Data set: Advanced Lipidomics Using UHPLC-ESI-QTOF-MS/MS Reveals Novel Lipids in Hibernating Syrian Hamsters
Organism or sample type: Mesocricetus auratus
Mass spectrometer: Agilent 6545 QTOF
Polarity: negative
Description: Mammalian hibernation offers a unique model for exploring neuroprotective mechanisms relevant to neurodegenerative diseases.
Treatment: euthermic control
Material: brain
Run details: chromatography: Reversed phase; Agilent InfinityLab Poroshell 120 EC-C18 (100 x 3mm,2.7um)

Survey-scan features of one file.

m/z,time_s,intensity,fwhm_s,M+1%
122.969,114,3.8e4,125,-
524.278,122,1.2e4,4,30
500.278,126,1.2e4,4,25
227.201,130,1.4e5,3,14
524.278,130,4.1e4,4,29
100.968,131,4.0e4,196,-
500.278,135,2.8e4,3,27
223.028,138,7.8e3,3,19
253.217,143,8.5e4,7,17
327.234,145,2.1e6,4,20
283.243,145,1.5e4,4,25
409.235,145,1.5e4,4,30
241.217,150,1.8e4,6,15
303.234,155,3.5e6,4,23
385.236,155,2.2e4,4,25
554.346,156,3.7e4,4,31
580.361,156,6.5e3,4,24
241.217,157,8.3e4,3,14
361.259,160,1.5e4,3,19
279.233,160,2.2e5,3,17
478.293,161,1.1e4,4,27
452.278,162,1.4e4,4,25
580.362,166,2.4e4,4,30
406.296,167,8.6e3,4,32
329.248,168,2.2e4,3,23
267.232,170,1.5e4,5,19
599.319,171,7.4e3,4,38
478.293,172,2.8e4,4,24
528.309,174,8.6e3,3,26
329.249,175,2.0e5,3,22
461.291,177,1.2e4,3,32
305.249,180,7.5e4,4,21
437.290,183,1.4e4,4,29
223.028,184,2.3e4,3,18
239.059,184,1.1e4,3,25
255.234,185,3.3e6,4,17
337.235,185,2.3e4,4,26
511.473,185,8.0e3,3,35
419.239,185,7.6e3,4,24
355.264,189,6.5e3,3,23
305.248,189,5.3e4,3,20
358.296,191,1.3e4,4,25
462.299,193,1.7e4,4,27
281.250,196,3.8e6,4,20
563.504,196,8.6e3,3,40
363.251,197,2.7e4,4,19
445.254,197,9.7e3,4,24
379.231,197,8.4e3,4,30
331.265,199,4.9e5,3,22
384.311,202,2.7e4,5,25
389.291,204,2.3e5,3,20
269.248,205,2.3e4,4,22
582.377,207,1.3e4,4,34
307.263,211,5.7e4,8,20
389.291,212,1.4e6,3,22
269.248,212,6.2e4,4,18
349.275,212,4.0e4,4,22
480.309,212,3.8e4,3,28
365.246,212,1.7e4,4,21
375.272,212,7.7e3,4,29
415.306,213,8.9e3,4,28
398.265,213,7.6e3,384,-
357.279,219,8.2e3,4,24
415.306,221,3.6e4,3,21
295.264,222,1.3e4,5,25
396.217,225,1.3e4,3,29
223.027,225,1.2e4,3,15
313.077,225,8.1e3,3,30
239.059,225,6.8e3,3,21
403.306,229,8.6e3,4,25
333.279,233,2.9e4,3,28
464.313,233,7.7e3,4,-
403.306,236,3.5e4,3,21
283.265,239,3.8e6,4,19
365.266,239,3.0e4,4,23
447.270,239,1.1e4,4,23
381.247,239,9.2e3,4,28
567.535,239,7.7e3,3,36
359.295,242,3.4e4,3,23
309.280,246,5.4e5,3,19
940.001,246,2.4e4,208,-
399.311,250,4.8e4,4,22
417.323,252,9.3e5,3,23
393.277,252,3.0e4,3,23
377.306,252,1.3e4,4,29
641.572,252,1.0e4,3,40
239.059,258,2.7e4,3,19
378.310,258,1.1e4,5,17
419.263,258,8.3e3,5,32
223.028,259,4.8e4,3,15
165.040,259,1.6e4,3,13
313.078,259,1.6e4,3,29
277.184,259,1.4e4,4,19
325.184,259,1.4e4,4,20
311.168,259,1.1e4,5,16
291.199,259,1.1e4,4,21
149.009,259,6.8e3,3,-
417.325,259,4.9e6,4,33
393.278,259,1.3e5,4,21
335.295,259,2.3e4,4,22
403.304,259,2.0e4,4,30
441.264,259,1.9e4,4,29
141.016,259,1.8e4,243,-
425.306,259,1.4e4,3,22
641.572,259,1.3e4,7,45
723.596,259,1.0e4,3,45
613.540,259,9.6e3,6,42
423.310,259,8.5e3,4,-
305.215,259,7.9e3,4,21
339.199,259,7.9e3,6,28
100.933,260,2.1e4,186,-
377.307,260,5.1e4,5,-
437.274,260,6.8e3,6,-
459.326,262,1.1e4,39,38
297.279,263,2.4e4,4,22
443.337,264,2.1e4,3,27
431.337,280,1.2e4,4,26
311.295,288,5.0e4,4,18
223.028,289,3.4e4,3,16
239.059,289,2.0e4,3,20
313.077,289,7.1e3,3,31
165.040,289,7.0e3,3,14
337.311,292,7.0e4,4,24
445.353,296,1.7e4,3,25
1063.027,301,1.4e4,4,108
1074.018,302,9.0e3,4,110
363.326,303,1.2e4,4,31
445.353,305,1.9e5,4,24
325.311,315,6.5e3,6,26
351.326,319,1.1e4,4,29
112.985,323,6.6e3,170,-
928.470,324,7.1e3,6,98
223.028,326,3.2e4,4,16
239.059,327,1.8e4,4,21
313.078,327,8.1e3,4,30
917.479,330,2.0e4,10,96
778.514,333,7.1e3,4,47
804.529,345,9.7e3,5,44
339.326,348,2.2e4,5,23
881.518,349,1.7e4,4,47
365.342,352,1.7e4,5,26
857.519,360,1.2e5,4,46
939.521,360,1.0e4,5,58
883.534,367,6.4e4,6,49
473.384,367,2.6e4,5,26
1544.868,370,1.4e4,5,83
801.942,370,6.5e3,6,92
769.502,372,8.1e3,5,46
940.001,376,2.6e4,169,-
223.028,376,2.4e4,5,19
239.059,376,1.4e4,5,22
313.077,376,9.2e3,5,25
834.508,376,7.4e3,5,57
822.541,380,7.3e4,5,42
353.342,387,8.0e3,9,28
806.546,395,1.9e5,5,42
809.518,406,7.5e3,6,43
835.534,415,1.7e4,8,46
909.549,417,1.4e4,6,50
808.561,422,3.0e4,6,43
761.581,429,1.5e4,9,45
367.357,430,2.2e4,8,31
1049.555,431,1.1e4,5,57
967.552,432,2.6e4,5,50
596.471,434,3.4e4,4,35
885.551,434,8.7e5,5,48
747.518,434,6.9e4,4,39
479.323,434,4.1e4,11,33
305.215,434,1.1e4,9,21
933.548,434,7.0e3,4,50
311.168,435,1.6e4,7,19
820.560,435,1.4e4,4,57
277.184,435,1.9e4,8,16
325.184,435,1.7e4,8,21
291.200,435,1.5e4,8,16
453.352,435,1.5e4,4,34
465.307,435,1.4e4,11,31
122.969,436,1.1e5,6,-
152.992,436,1.2e4,6,-
499.355,436,9.6e3,5,29
1102.519,436,7.0e3,7,54
834.530,436,2.4e5,6,50
856.511,436,4.9e4,9,45
938.513,436,2.8e4,7,50
1020.516,436,1.2e4,8,55
339.199,436,1.1e4,8,-
118.924,437,3.3e4,8,-
760.512,438,2.3e4,9,46
579.393,439,9.7e3,13,45
223.028,443,5.6e4,6,16
594.510,443,3.7e4,6,36
239.059,443,3.2e4,6,20
313.077,443,1.8e4,6,27
165.040,444,1.4e4,6,14
864.575,444,4.7e4,7,50
946.578,445,1.2e4,7,51
398.265,446,7.6e3,257,-
797.532,449,7.1e3,7,-
787.596,450,8.8e3,7,43
790.559,451,2.9e4,7,48
872.562,451,6.6e3,9,55
786.528,453,2.4e4,15,-
808.510,453,6.8e3,15,43
787.532,454,1.1e4,15,-
838.538,456,1.0e4,7,57
890.590,457,9.8e3,9,-
468.302,457,6.5e3,70,-
762.508,457,1.9e5,6,42
844.510,457,2.7e4,7,48
926.513,458,9.5e3,7,56
850.571,461,3.5e4,6,49
840.576,464,8.8e4,7,45
922.578,464,1.8e4,8,55
1004.581,464,7.1e3,8,59
876.587,466,2.1e4,7,52
788.523,469,5.7e4,8,45
870.525,469,9.4e3,9,52
381.373,473,8.4e3,34,30
816.575,476,2.3e4,10,49
866.590,476,1.8e4,9,55
687.496,477,8.9e3,7,43
738.507,477,7.0e4,7,40
820.510,478,1.1e4,8,51
795.529,479,8.6e3,7,50
834.576,482,3.8e4,7,49
876.586,482,6.5e3,8,48
902.602,486,1.2e4,8,55
860.592,486,1.8e4,7,51
764.523,491,7.4e4,9,44
846.525,491,1.3e4,9,49
821.544,491,1.1e4,10,47
852.587,498,1.5e4,7,52
878.602,503,6.5e3,8,55
473.400,506,1.5e5,10,30
886.607,508,2.4e4,8,54
746.513,508,1.4e5,8,46
828.515,508,2.0e4,8,48
910.518,509,8.6e3,8,55
836.544,512,7.4e3,19,-
863.564,515,1.5e4,9,58
890.602,517,8.7e3,9,51
854.531,521,1.3e4,10,57
772.528,521,8.7e4,10,49
836.592,521,2.6e4,8,48
828.599,523,2.2e4,7,43
856.575,523,1.3e4,7,51
902.565,523,6.7e3,6,66
805.579,523,5.4e4,6,46
778.560,523,3.6e4,7,46
808.592,523,1.0e4,6,49
742.584,524,1.2e5,8,42
802.604,524,2.5e4,8,47
884.607,524,7.5e3,9,53
862.608,525,8.6e3,7,51
764.522,527,1.1e4,8,42
119.036,528,1.3e4,271,-
748.528,528,8.6e3,8,52
940.000,530,2.4e4,99,-
572.480,533,1.8e4,8,39
599.500,533,4.0e4,8,38
596.526,534,1.7e5,8,37
650.497,534,1.5e4,9,39
622.519,534,7.8e3,9,47
722.513,534,7.2e4,9,41
536.504,534,1.2e4,9,36
804.515,535,1.1e4,7,-
239.059,535,1.6e4,10,20
223.028,536,2.6e4,9,18
313.077,536,7.6e3,10,35
953.618,538,1.1e4,7,53
789.613,539,1.7e5,8,45
871.615,539,2.8e4,8,46
956.581,545,1.5e4,12,54
792.577,545,2.4e5,10,47
874.579,545,4.3e4,11,48
748.529,547,1.9e5,10,45
830.531,549,1.6e4,10,51
395.389,553,9.9e3,29,-
788.544,554,2.4e4,15,45
789.585,555,1.1e4,5,43
812.604,555,8.7e3,8,45
892.606,556,1.8e4,9,53
762.564,556,9.4e3,8,46
786.610,557,4.7e4,9,47
726.588,557,1.3e4,8,-
648.535,558,1.2e4,11,39
625.545,559,9.6e3,6,-
625.516,559,2.8e4,11,38
598.496,559,1.8e4,10,42
562.520,560,3.6e4,9,38
676.512,560,2.2e4,10,43
622.542,560,6.5e5,9,40
900.594,562,6.8e4,15,45
818.593,563,4.1e5,14,51
1578.167,563,6.6e3,9,94
982.597,565,1.8e4,17,-
766.538,566,1.5e4,8,49
983.600,567,9.7e3,17,31
790.540,576,3.3e5,9,46
409.276,576,7.4e3,84,-
872.542,576,4.1e4,10,48
793.551,577,7.8e3,14,-
878.603,577,6.0e4,8,52
954.544,577,1.2e4,11,58
904.619,579,1.4e5,8,50
468.303,580,7.3e3,83,-
844.606,581,2.4e4,16,53
926.609,582,6.5e3,14,-
716.523,583,3.8e4,10,44
798.526,583,6.8e3,11,50
868.607,587,3.8e4,10,51
950.609,587,8.9e3,10,58
748.528,592,7.0e3,9,47
791.627,596,6.6e3,10,-
742.539,600,6.2e4,12,44
824.543,600,1.2e4,12,-
610.541,605,2.0e4,8,40
931.547,605,6.5e3,12,-
766.540,605,2.2e5,10,43
848.542,605,3.4e4,11,49
862.608,605,3.3e4,9,50
930.544,606,1.3e4,12,-
888.625,607,3.3e5,10,54
814.619,610,7.5e3,7,42
791.600,610,9.9e3,8,46
788.625,611,1.6e4,10,48
880.619,628,5.1e4,9,47
789.572,629,9.9e3,10,54
906.634,632,2.0e4,10,55
940.000,632,2.4e4,108,-
118.924,633,1.6e4,91,-
750.544,643,3.1e4,11,48
100.967,644,3.1e4,166,-
815.588,648,1.2e4,15,-
856.546,650,1.6e4,11,53
774.544,650,1.1e5,10,45
893.621,652,8.6e3,11,-
223.027,660,2.0e4,13,18
239.059,660,1.2e4,13,-
858.561,661,1.1e4,13,-
864.623,661,2.2e4,9,52
776.559,662,6.7e4,12,43
782.531,662,1.2e4,10,-
890.640,663,1.0e5,8,49
700.528,663,7.0e4,10,40
804.611,663,9.9e3,15,-
912.638,669,1.5e4,8,51
816.618,669,8.9e3,7,43
855.632,669,7.9e3,7,-
770.616,670,2.4e5,7,45
806.592,670,8.4e4,7,41
830.635,670,4.9e4,7,47
856.640,670,3.9e4,10,-
884.607,670,2.5e4,7,48
836.623,670,1.9e4,7,42
930.597,670,1.3e4,7,58
833.611,670,1.3e5,7,47
902.565,670,7.6e3,7,70
792.554,671,3.3e4,7,51
857.644,673,1.8e4,10,31
1498.164,673,7.2e3,5,84
859.626,673,6.9e4,5,45
882.646,673,2.0e4,4,50
910.623,673,1.2e4,5,52
862.638,673,9.5e3,5,46
938.653,673,8.1e3,7,57
956.612,673,6.5e3,4,66
796.631,674,1.4e5,6,48
832.608,674,5.4e4,5,-
726.545,674,3.3e5,8,43
1524.180,674,8.0e3,5,99
876.623,675,1.3e4,5,50
902.639,675,1.0e4,5,49
725.529,675,6.6e3,10,-
808.547,675,5.2e4,9,41
890.549,676,1.6e4,10,56
750.545,677,1.9e5,6,48
842.726,677,7.6e3,7,58
832.547,677,3.1e4,7,49
856.742,677,6.5e3,7,57
848.807,678,1.8e4,6,54
914.549,678,1.0e4,7,55
724.518,678,9.2e3,7,-
1130.078,678,8.2e3,4,76
624.560,678,4.0e6,6,50
564.536,678,2.3e5,6,37
650.552,678,5.3e4,7,35
627.534,679,3.4e5,7,41
678.529,679,1.4e5,7,39
696.486,679,8.5e3,7,52
600.513,679,2.0e5,6,37
820.775,679,1.2e4,6,56
112.985,679,1.2e4,36,-
649.555,679,1.0e4,8,-
817.644,681,4.3e4,6,49
127.054,681,6.5e3,43,-
675.520,682,3.6e4,6,45
899.646,682,1.0e4,6,55
984.612,683,1.5e4,5,50
776.559,683,1.4e4,6,42
